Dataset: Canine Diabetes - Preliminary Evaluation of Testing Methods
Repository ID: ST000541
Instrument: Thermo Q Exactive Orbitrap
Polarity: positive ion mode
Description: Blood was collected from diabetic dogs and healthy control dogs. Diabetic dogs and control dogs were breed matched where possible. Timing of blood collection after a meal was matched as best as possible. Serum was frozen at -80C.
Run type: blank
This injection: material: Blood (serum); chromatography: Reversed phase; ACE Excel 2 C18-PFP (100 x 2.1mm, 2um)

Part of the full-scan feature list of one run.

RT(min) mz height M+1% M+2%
0.70 200.8587 4.2e6 - -
0.70 432.6927 4.2e6 - -
0.70 370.7399 3.3e6 - -
0.70 490.6512 2.7e6 - -
0.70 488.6543 2.6e6 - -
0.70 434.6897 2.2e6 - -
0.70 376.7310 2.1e6 - -
0.70 260.8141 2.0e6 - -
0.70 606.5684 1.9e6 29 81
0.70 428.6986 1.9e6 - -
0.70 318.7726 1.8e6 - -
0.70 548.6098 1.7e6 - -
0.70 492.6484 1.6e6 - -
0.70 782.4406 1.6e6 - -
0.70 550.6069 1.4e6 - -
0.70 546.6126 1.4e6 - -
0.70 604.5713 1.2e6 - -
0.70 780.4439 1.2e6 - -
0.70 784.4377 1.1e6 - -
0.70 486.6572 1.0e6 - -
0.70 664.5269 9.1e5 - -
0.70 666.5237 8.5e5 - -
0.70 610.5619 8.1e5 - -
0.70 436.6865 6.9e5 - -
0.70 494.6455 6.8e5 - -
0.73 157.1697 3.9e6 9 1
0.74 119.0814 9.1e5 4 2
0.76 150.1122 2.0e6 6 -
0.77 120.1018 2.6e6 6 -
0.79 164.1279 1.6e6 7 -
0.80 118.0862 6.3e6 5 -
0.81 172.9561 8.1e5 4 32
0.82 104.1069 1.2e6 6 -
0.84 116.0705 2.2e6 6 -
0.89 135.0954 2.6e7 4 -
0.89 143.9965 2.5e6 - -
0.91 158.9610 1.0e6 - -
0.91 90.0914 8.7e5 5 -
0.92 114.0661 1.6e6 5 -
0.94 127.0723 1.4e6 3 -
1.08 159.9688 3.6e6 - -
1.20 115.0284 8.5e5 - -
1.27 102.0338 1.3e6 - -
1.30 182.9848 2.9e6 - -
1.30 139.9820 7.1e5 - -
1.44 129.0519 1.6e6 4 -
1.64 97.0284 1.0e6 5 -
1.77 130.0497 2.6e6 5 1
1.78 140.0680 8.9e5 6 -
1.87 216.0805 6.3e6 0 2
1.87 134.0348 5.2e6 - -
1.87 221.0358 3.9e6 - -
1.87 148.5226 3.8e6 2 2
1.87 152.0453 3.0e6 - -
1.87 181.0434 2.3e6 - -
1.87 157.5279 1.9e6 - -
1.87 199.0539 1.5e6 - -
1.87 160.0305 1.4e6 1 3
1.87 163.0329 1.0e6 - -
1.87 218.0273 9.9e5 - -
1.87 145.0225 6.8e5 - -
1.87 118.0861 3.2e6 5 -
1.93 139.0501 1.2e6 6 -
1.97 152.0703 7.2e5 8 -
2.21 132.1017 7.3e5 7 -
2.25 105.0367 7.3e5 - -
2.49 96.1591 7.6e5 - -
2.49 142.1644 1.7e7 6 1
2.49 141.1582 2.2e6 - -
2.51 88.0232 2.9e6 - -
2.52 141.9584 5.7e6 2 -
2.52 140.0680 1.1e6 - -
2.52 132.1018 9.8e5 7 -
2.53 138.1219 4.2e7 0 -
2.53 125.9861 4.2e6 4 -
2.53 91.1131 2.3e6 - -
2.53 137.1187 1.0e6 - -
2.85 139.0500 2.6e6 6 -
2.97 116.1069 2.4e6 7 -
3.36 188.1009 9.4e6 3 1
3.37 171.0744 7.1e5 4 -
3.37 182.0809 1.1e6 10 -
4.07 118.9425 1.2e6 - -
4.62 148.9756 1.4e6 - -
4.62 120.9807 1.4e6 - -
4.62 136.9530 1.1e6 - -
4.86 130.9651 9.3e5 - -
5.09 102.9702 2.9e6 - -
5.26 84.9597 1.7e6 - -
5.58 79.0179 3.5e6 - -
5.89 198.2086 4.0e7 28 -
5.89 132.4750 2.1e7 28 -
5.89 146.1503 1.1e6 22 -
5.89 157.1696 9.4e5 11 -
5.89 431.3866 8.3e5 27 34
5.89 395.4098 3.0e6 27 4
6.02 113.9636 6.7e5 - -
6.09 157.0832 7.0e5 6 -
6.22 156.1380 1.3e6 9 -
6.25 102.1276 8.4e5 8 -
6.25 172.1060 3.7e7 3 -
6.25 166.0860 2.4e6 10 -
6.25 126.1007 4.4e6 2 -
6.25 171.1028 1.5e6 - -
6.26 99.5311 6.9e6 - -
6.46 82.5371 7.1e5 - -
6.48 157.0832 1.5e6 6 -
6.62 194.1171 1.6e6 - -
6.62 219.7114 1.8e6 4 -
6.64 217.1042 1.3e6 8 -
6.64 195.1221 1.1e6 9 -
6.65 224.1103 1.6e6 14 -
6.80 145.0349 1.3e6 - -
6.81 122.0963 3.3e7 9 -
6.81 98.5121 4.9e6 - -
6.82 135.1013 2.1e6 6 -
6.82 157.0832 1.6e6 7 -
6.82 158.9610 1.1e6 - -
6.82 89.5067 8.4e5 - -
6.82 138.0911 1.2e6 9 -
6.83 81.5205 5.1e6 - -
6.84 81.5204 5.3e6 - -
6.87 224.1102 1.6e6 13 -
6.91 81.5204 5.3e6 - -
6.94 81.5204 5.7e6 - -
6.94 89.5067 8.5e5 - -
6.97 81.5204 5.6e6 - -
7.02 81.5204 5.6e6 - -
7.04 81.5204 6.1e6 - -
7.06 81.5204 5.6e6 - -
7.07 114.0912 4.3e6 7 -
7.10 91.0273 1.6e6 - -
7.12 81.5204 6.2e6 - -
7.17 81.5204 6.2e6 - -
7.29 81.5204 6.8e6 - -
7.31 81.5204 6.7e6 - -
7.32 300.2009 7.5e5 15 -
7.33 150.1274 2.4e6 10 -
7.36 81.5204 6.8e6 - -
7.40 81.5204 7.1e6 - -
7.41 90.5258 2.3e7 - -
7.44 113.0959 1.9e6 7 -
7.51 81.5204 7.4e6 - -
7.53 344.2270 7.1e5 17 -
7.56 149.1169 1.8e6 8 1
7.57 81.5204 7.6e6 - -
7.58 171.0987 2.5e6 8 -
7.61 81.5204 7.3e6 - -
7.63 208.1155 7.8e7 19 1
7.63 191.0889 1.8e7 14 -
7.63 83.0603 7.5e6 5 -
7.63 230.0972 9.6e5 18 -
7.64 205.0969 4.3e6 13 -
7.64 207.1095 2.4e6 - -
7.64 188.0702 1.1e6 11 -
7.64 79.0178 6.7e5 - -
7.64 140.0679 1.9e6 - -
7.67 81.5204 7.3e6 - -
7.73 89.5067 1.3e6 - -
7.75 70.0125 1.3e6 - -
7.78 138.0911 2.1e6 8 -
7.78 115.0752 1.2e6 7 -
7.80 250.1258 9.6e5 17 -
7.81 130.1588 2.0e6 9 -
7.82 89.5067 1.3e6 - -
7.88 198.1060 2.4e7 8 -
7.88 180.0697 1.4e6 13 -
7.93 216.1378 9.3e5 15 -
7.98 89.5067 1.3e6 - -
8.04 81.5204 9.2e6 0 -
8.10 266.1207 1.5e6 18 -
8.10 220.1154 3.0e7 17 1
8.10 146.0929 2.2e6 7 -
8.10 219.1092 9.7e5 - -
8.10 217.0968 7.5e5 18 -
8.16 89.5067 1.3e6 - -
8.20 89.5066 1.3e6 - -
8.23 234.1309 1.8e6 18 1
8.29 89.5066 1.3e6 - -
8.35 89.5066 1.3e6 - -
8.35 82.0221 6.9e5 - -
8.37 89.5067 1.3e6 - -
8.40 89.5067 1.3e6 - -
8.40 194.1148 1.0e6 - -
8.41 171.0882 3.9e6 11 1
8.41 89.5067 1.3e6 - -
8.44 82.0221 6.9e5 - -
8.44 109.1012 7.7e6 9 -
8.44 127.1116 3.6e6 8 -
8.44 145.1220 1.2e6 9 -
8.47 89.5067 1.3e6 - -
8.51 134.0446 2.6e7 5 1
8.51 149.5207 9.4e6 1 2
8.51 178.0342 5.1e6 6 1
8.51 138.0128 2.0e6 - -
8.51 116.0341 1.3e6 6 -
8.51 132.0290 1.2e6 - -
8.51 197.0077 1.0e6 4 -
8.51 88.0393 9.5e5 3 -
8.51 150.0225 9.2e5 15 -
8.51 129.0075 1.2e6 - -
8.51 160.0237 8.6e5 6 -
8.51 127.5259 8.2e5 - -
8.53 89.5067 1.3e6 - -
8.55 148.0516 9.4e5 - -
8.57 89.5067 1.4e6 - -
8.67 212.1177 4.5e6 14 1
8.68 189.0646 1.7e6 7 -
8.68 167.0828 1.9e7 7 -
8.68 139.0516 1.0e6 - -
8.68 89.5066 1.3e6 - -
8.71 363.2367 7.1e5 21 4
8.72 89.5067 1.4e6 - -
8.76 142.0699 1.0e6 - -
8.77 163.1326 1.3e7 9 1
8.77 185.1145 1.2e7 9 1
8.77 180.1591 1.5e6 10 -
8.77 107.0702 1.5e6 5 -
8.77 89.5067 1.3e6 - -
8.82 89.5066 1.3e6 - -
8.85 89.5067 1.4e6 - -
8.91 167.0124 5.6e6 - -
8.91 239.0883 2.2e6 11 2
8.91 89.5067 1.3e6 - -
8.92 217.1065 6.9e5 12 -
8.93 89.5067 1.3e6 - -
9.01 89.5067 1.4e6 - -
9.01 82.0221 6.7e5 - -
9.02 104.0301 1.6e6 - -
9.02 139.0177 8.0e5 - -
9.06 89.5067 1.3e6 - -
9.11 89.5067 1.4e6 - -
9.13 89.5067 1.4e6 - -
9.13 82.0221 6.8e5 - -
9.14 89.5066 1.3e6 - -
9.15 89.5066 1.3e6 - -
9.18 89.5066 1.4e6 - -
9.19 265.0812 8.8e5 13 -
9.20 89.5067 1.4e6 - -
9.22 155.0594 1.9e6 14 -
9.22 171.1012 6.8e5 9 -
9.24 89.5067 1.4e6 - -
9.31 171.1488 2.1e6 9 -
9.31 183.0777 1.2e6 7 -
9.34 89.5067 1.4e6 - -
9.34 101.0599 1.3e6 - -
9.35 191.1273 3.7e6 11 -
9.35 213.1092 3.2e6 10 1
9.35 208.1539 8.7e5 10 -
9.36 89.5067 1.3e6 - -
9.37 89.5066 1.4e6 - -
9.39 89.5066 1.4e6 - -
9.40 81.5204 1.1e7 - -
9.40 82.0221 7.1e5 - -
9.43 89.5067 1.5e6 - -
9.52 89.5067 1.5e6 - -
9.55 89.5066 1.5e6 - -
9.60 89.5067 1.4e6 - -
9.64 89.5066 1.3e6 - -
9.67 89.5066 1.4e6 - -
9.71 70.0125 8.5e5 - -
9.71 89.5067 1.4e6 - -
9.74 89.5066 1.4e6 - -
9.74 109.0224 7.3e5 - -
9.76 233.0778 9.9e5 12 -
9.76 89.5066 1.5e6 - -
9.83 89.5066 1.4e6 - -
9.88 89.5066 1.4e6 - -
9.90 89.5066 1.4e6 - -
9.91 89.5066 1.3e6 - -
9.95 89.5066 1.3e6 - -
9.96 89.5066 1.3e6 - -
10.00 221.0915 9.1e5 12 -
10.00 83.0603 1.3e7 6 -
10.00 180.0653 4.1e6 9 -
10.00 182.0808 1.1e8 10 1
10.00 173.5389 1.5e7 14 -
10.00 226.0703 1.1e7 10 1
10.00 165.0543 8.9e6 10 1
10.00 111.0389 7.8e6 1 3
10.00 136.0755 7.4e6 8 -
10.00 153.0255 4.1e6 15 -
10.00 245.0437 2.5e6 26 -
10.00 151.5440 2.2e6 1 3
10.00 162.0308 2.0e6 13 -
10.00 123.0439 1.4e6 9 -
10.00 172.0572 1.0e6 22 -
10.00 194.0519 8.8e5 16 -
10.02 89.5066 1.1e6 - -
10.03 265.0811 2.2e6 13 2
10.04 102.0338 6.4e7 - -
10.04 89.5066 1.4e6 - -
10.05 110.0200 1.1e7 - -
10.05 110.5217 1.0e6 - -
10.07 89.5066 1.5e6 - -
10.08 102.5351 5.5e6 - -
10.08 82.0221 7.2e5 - -
10.12 89.5067 1.4e6 - -
10.17 89.5066 1.4e6 - -
10.29 89.5066 1.4e6 - -
10.29 221.0915 1.0e6 12 -
10.39 89.5066 1.3e6 - -
10.42 89.5066 1.2e6 - -
10.44 89.5066 1.2e6 - -
10.46 427.2657 8.5e5 22 -
10.47 89.5066 1.3e6 - -
10.51 89.5066 1.2e6 - -
10.54 244.1900 3.8e6 16 1
10.54 226.1795 1.4e6 13 -
10.54 266.1719 7.6e5 16 -
10.56 89.5066 1.1e6 - -
10.56 70.0124 7.1e5 - -
10.58 427.2656 1.2e6 24 4
10.58 70.0125 7.3e5 - -
10.61 227.1635 1.1e6 16 -
10.63 122.5470 8.0e6 - -
10.63 94.0451 1.8e6 - -
10.66 89.5066 1.1e6 - -
10.67 237.0863 3.3e6 13 1
10.75 89.5066 1.1e6 - -
10.77 89.5066 9.9e5 - -
10.80 89.5066 9.8e5 - -
10.83 89.5066 1.0e6 - -
10.83 90.5067 7.5e5 - -
10.85 246.2421 1.4e6 18 2
10.87 135.5597 9.3e5 - -
10.87 130.0861 1.1e7 6 -
10.87 132.1017 6.5e6 7 -
10.87 176.0913 4.8e6 8 1
10.87 147.0676 1.7e6 - -
10.87 169.0624 9.1e5 14 -
10.87 158.0808 8.5e5 9 -
10.87 126.5544 1.7e6 - -
10.88 89.5066 9.1e5 - -
10.91 90.5067 7.1e5 - -
10.92 123.0488 8.9e5 - -
10.94 226.1269 1.5e6 4 -
10.94 140.0679 1.5e6 6 -
10.94 353.2289 9.0e5 21 4
10.94 205.6138 7.8e5 20 -
10.94 331.2468 4.0e6 20 3
10.94 295.2259 1.7e6 20 2
10.95 89.5066 9.4e5 - -
10.97 90.5067 7.7e5 - -
11.06 331.2469 6.3e6 19 3
11.06 353.2289 1.3e6 22 3
11.06 226.1270 1.3e6 25 -
11.06 427.2657 1.2e6 22 4
11.06 313.2365 8.9e5 20 -
11.06 205.6138 8.6e5 22 -
11.06 192.1378 7.8e5 14 -
11.07 90.5067 8.2e5 - -
11.09 89.5066 8.0e5 - -
11.11 89.5066 8.8e5 - -
11.11 90.5067 8.8e5 - -
11.12 81.5204 7.8e6 - -
11.12 163.1114 1.3e6 12 -
11.14 253.0812 2.0e6 13 2
11.14 209.0915 9.2e5 11 -
11.14 89.5066 9.1e5 - -
11.14 90.5067 8.5e5 - -
11.15 89.5066 8.9e5 - -
11.19 89.5066 8.4e5 - -
11.21 89.5066 8.2e5 - -
11.24 74.0601 9.8e5 - -
11.25 90.5067 9.8e5 - -
11.26 89.5066 8.4e5 - -
11.30 250.1770 8.5e6 14 -
11.30 89.5066 8.9e5 - -
11.31 158.1536 1.5e6 10 -
11.32 228.1953 1.1e7 14 -
11.32 89.5066 8.6e5 - -
11.34 90.5067 1.0e6 - -
11.38 89.5066 8.3e5 - -
11.38 90.5067 1.0e6 - -
11.42 165.5416 8.3e6 15 -
11.42 143.5466 1.7e6 - -
11.42 164.0601 8.8e5 16 -
11.42 229.0490 7.0e5 22 -
11.42 186.0546 6.6e5 22 -
11.42 166.0859 9.2e7 10 1
11.42 120.0806 1.3e7 9 -
11.42 210.0755 7.7e6 11 1
11.42 164.0704 3.1e6 10 -
11.42 145.0282 2.0e6 - -
11.42 154.0334 8.6e5 14 -
11.44 279.0926 3.0e6 20 -
11.45 305.1486 1.2e7 18 2
11.45 327.1305 7.0e6 18 2
11.45 164.5337 2.9e6 17 -
11.45 231.0759 2.5e6 14 -
11.45 173.5388 1.0e6 - -
11.45 249.0863 9.8e7 13 1
11.45 205.0967 7.7e7 12 1
11.45 188.0702 2.5e7 12 1
11.45 83.0603 2.1e7 5 -
11.45 185.0469 5.2e6 18 -
11.45 159.0914 4.0e6 10 -
11.45 130.0647 2.8e6 10 -
11.45 172.0383 1.0e6 18 -
